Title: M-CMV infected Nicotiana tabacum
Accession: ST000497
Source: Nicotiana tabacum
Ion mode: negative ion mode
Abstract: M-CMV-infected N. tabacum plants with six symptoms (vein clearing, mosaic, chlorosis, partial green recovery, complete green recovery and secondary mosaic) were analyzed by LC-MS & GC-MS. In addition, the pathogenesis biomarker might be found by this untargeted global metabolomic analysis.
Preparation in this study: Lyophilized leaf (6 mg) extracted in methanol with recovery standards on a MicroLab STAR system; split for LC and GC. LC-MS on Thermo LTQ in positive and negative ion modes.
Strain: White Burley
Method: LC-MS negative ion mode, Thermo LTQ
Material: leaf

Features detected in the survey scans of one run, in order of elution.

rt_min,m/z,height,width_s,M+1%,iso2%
5.44,679.0,1.8e3,4,-,-
5.45,957.6,3.8e3,4,56,-
5.45,527.4,3.2e3,2,-,-
5.45,197.3,1.4e3,4,-,-
5.45,514.6,1.4e3,5,-,-
5.46,511.5,5.3e3,2,52,-
5.46,541.5,3.7e3,2,-,-
5.46,489.4,3.4e3,4,-,-
5.46,463.3,3.0e3,5,-,-
5.46,408.4,2.7e3,10,-,-
5.47,384.4,2.5e3,7,-,-
5.47,624.7,2.3e3,5,-,-
5.47,823.8,2.1e3,5,-,-
5.47,564.9,1.9e3,6,-,-
5.47,957.3,5.9e3,3,36,-
5.47,667.5,5.6e3,12,-,-
5.47,263.4,4.1e3,3,-,-
5.47,429.3,3.5e3,10,-,-
5.47,777.6,3.4e3,5,-,-
5.47,410.8,2.9e3,4,-,-
5.47,535.5,2.4e3,7,-,-
5.47,682.7,2.2e3,8,-,-
5.47,800.7,1.8e3,4,-,-
5.47,757.4,1.7e3,5,-,-
5.47,100.0,1.7e3,5,-,-
5.48,776.5,4.3e3,9,-,-
5.48,380.5,3.9e3,4,-,-
5.48,782.7,2.7e3,8,-,-
5.48,181.1,2.0e3,7,-,-
5.48,665.7,1.8e3,5,-,-
5.49,335.5,3.3e3,8,-,-
5.49,822.7,2.9e3,5,-,-
5.49,622.9,2.8e3,7,-,-
5.49,418.5,2.6e3,9,-,-
5.49,771.3,2.5e3,2,-,-
5.49,900.4,2.5e3,6,-,-
5.49,958.9,2.5e3,5,-,-
5.49,545.6,2.3e3,4,-,-
5.49,762.7,6.2e3,25,-,-
5.49,783.6,5.9e3,2,-,-
5.49,235.3,3.7e3,2,-,-
5.49,503.2,2.4e3,4,-,-
5.49,927.9,2.3e3,2,85,-
5.49,837.5,2.3e3,9,-,-
5.49,501.5,2.3e3,5,-,-
5.49,551.5,1.7e3,3,-,-
5.49,128.2,1.5e3,5,-,-
5.50,357.5,5.0e3,5,-,-
5.50,725.6,4.8e3,2,-,-
5.50,367.5,4.6e3,6,-,-
5.50,249.4,4.2e3,4,-,-
5.50,684.0,3.6e3,3,-,-
5.50,370.6,3.2e3,4,-,-
5.50,954.4,2.9e3,7,93,-
5.50,497.4,2.7e3,5,-,-
5.50,685.9,2.7e3,4,-,-
5.50,457.4,2.2e3,7,-,-
5.50,879.6,1.6e3,13,-,-
5.51,625.2,5.5e3,4,-,-
5.51,464.6,5.1e3,17,-,-
5.51,956.8,5.0e3,4,84,-
5.51,465.2,4.6e3,10,38,-
5.51,680.9,4.5e3,4,-,-
5.51,396.3,4.2e3,2,-,-
5.51,846.4,4.1e3,2,-,-
5.51,292.7,3.9e3,5,-,-
5.51,684.8,3.8e3,6,-,-
5.51,618.7,3.7e3,4,-,-
5.51,471.3,3.7e3,4,-,-
5.51,613.5,3.6e3,3,-,-
5.51,654.0,3.5e3,2,-,-
5.51,437.6,3.5e3,5,-,-
5.51,785.9,3.4e3,3,-,-
5.51,94.1,3.4e3,4,-,-
5.51,714.5,3.3e3,2,-,-
5.51,425.5,3.0e3,2,-,-
5.51,742.8,2.9e3,3,-,-
5.51,550.6,2.7e3,7,-,-
5.51,608.3,2.5e3,2,-,-
5.51,839.3,2.4e3,3,-,-
5.51,615.5,2.4e3,3,-,-
5.51,616.7,2.1e3,4,-,-
5.51,439.7,1.9e3,4,-,-
5.51,376.3,1.9e3,5,-,-
5.51,432.5,1.9e3,3,-,-
5.51,515.5,1.8e3,8,-,-
5.51,901.6,1.7e3,3,-,-
5.51,898.4,1.5e3,6,-,-
5.51,191.2,1.1e3,3,-,-
5.51,711.6,5.1e3,4,-,-
5.51,342.5,4.4e3,5,-,-
5.51,368.5,3.0e3,3,-,-
5.51,264.4,3.0e3,4,-,-
5.51,741.6,2.1e3,7,-,-
5.51,653.0,2.0e3,7,-,-
5.52,920.6,3.8e3,2,-,-
5.52,371.4,3.8e3,5,-,-
5.52,734.7,3.6e3,3,-,-
5.52,183.4,3.4e3,4,-,-
5.52,424.5,2.6e3,7,-,-
5.52,469.4,1.8e3,7,-,-
5.52,467.5,1.5e3,5,-,-
5.53,321.3,6.2e3,2,-,-
5.53,372.8,5.4e3,3,-,-
5.53,507.8,5.1e3,2,-,-
5.53,597.6,5.1e3,2,-,-
5.53,633.8,4.3e3,4,-,-
5.53,581.5,2.5e3,2,-,-
5.53,689.0,2.4e3,8,-,-
5.53,421.5,1.8e3,2,-,-
5.53,376.6,1.4e3,4,-,-
5.53,537.5,4.8e3,2,-,-
5.53,682.1,3.5e3,3,-,-
5.53,780.6,3.4e3,4,68,-
5.53,491.3,3.4e3,7,36,-
5.53,523.6,2.9e3,7,-,-
5.53,694.5,2.9e3,12,-,-
5.53,770.8,2.6e3,4,-,-
5.53,641.5,2.2e3,7,-,-
5.53,796.7,2.2e3,2,-,-
5.53,971.4,2.1e3,3,-,-
5.53,478.6,2.0e3,7,-,-
5.54,765.6,5.3e3,2,-,-
5.54,720.7,5.3e3,13,-,-
5.54,902.6,5.2e3,3,-,-
5.54,846.8,5.2e3,3,-,-
5.54,668.8,4.7e3,2,-,-
5.54,830.2,4.3e3,2,-,-
5.54,689.7,3.1e3,4,-,-
5.54,708.8,3.1e3,2,-,-
5.54,693.8,3.1e3,5,-,-
5.54,706.9,2.7e3,7,-,-
5.54,453.6,1.4e3,8,-,-
5.55,627.6,1.9e3,4,-,-
5.55,278.4,1.3e3,6,-,-
5.55,792.7,4.1e3,6,-,-
5.55,699.5,3.5e3,9,-,-
5.55,391.7,3.4e3,4,-,-
5.55,733.7,2.8e3,9,-,-
5.55,741.1,2.6e3,2,-,-
5.55,599.6,2.5e3,5,-,-
5.55,653.6,2.1e3,2,-,-
5.55,250.4,1.8e3,7,-,-
5.55,943.2,1.5e3,3,-,-
5.55,181.1,1.4e3,4,-,-
5.55,156.2,1.2e3,3,-,-
5.56,779.6,5.1e3,9,-,-
5.56,651.7,3.4e3,6,-,-
5.56,690.5,2.4e3,4,-,-
5.56,226.3,2.4e3,8,-,-
5.56,617.6,2.3e3,4,-,-
5.56,670.6,2.3e3,9,-,-
5.56,665.7,2.0e3,3,-,-
5.56,322.4,1.8e3,3,-,-
5.56,880.7,1.5e3,3,-,-
5.56,843.7,1.3e3,3,-,-
5.56,642.3,1.2e3,3,-,-
5.56,979.6,1.0e3,2,-,-
5.57,487.3,4.4e3,1,-,-
5.57,667.2,3.7e3,4,-,-
5.57,372.5,3.0e3,9,-,-
5.57,807.5,2.8e3,5,-,-
5.57,439.5,2.6e3,4,-,-
5.57,729.7,2.3e3,3,-,-
5.57,493.5,2.1e3,4,-,-
5.57,932.3,2.0e3,7,-,-
5.57,198.2,1.6e3,11,-,-
5.58,701.7,4.9e3,8,72,-
5.58,639.1,3.7e3,4,60,-
5.58,389.1,2.8e3,4,-,-
5.58,553.4,2.6e3,13,-,-
5.58,799.5,2.1e3,8,-,-
5.58,800.7,1.7e3,5,-,-
5.58,929.8,1.4e3,3,-,-
5.58,591.4,4.2e3,2,-,-
5.58,726.9,4.1e3,5,-,-
5.58,727.8,4.0e3,3,-,-
5.58,815.3,3.8e3,2,-,-
5.58,816.3,3.6e3,4,-,-
5.58,946.9,2.9e3,2,-,-
5.58,424.6,2.7e3,5,-,-
5.58,744.5,2.3e3,5,-,-
5.58,767.7,2.1e3,10,-,-
5.58,945.8,2.0e3,3,-,-
5.58,324.3,1.9e3,3,-,-
5.58,968.6,1.4e3,5,93,-
5.59,587.5,5.2e3,4,-,-
5.59,749.6,4.6e3,14,-,-
5.59,801.6,2.5e3,4,-,-
5.59,104.1,2.1e3,4,-,-
5.59,116.1,1.4e3,4,-,-
5.59,972.9,1.4e3,4,-,-
5.59,691.7,1.3e3,3,-,-
5.60,338.7,4.1e3,4,-,-
5.60,435.5,3.9e3,11,-,-
5.60,850.4,3.8e3,6,-,-
5.60,759.0,3.1e3,4,-,-
5.60,90.1,2.4e3,12,-,-
5.60,798.6,1.8e3,3,-,-
5.60,326.5,5.8e3,3,-,-
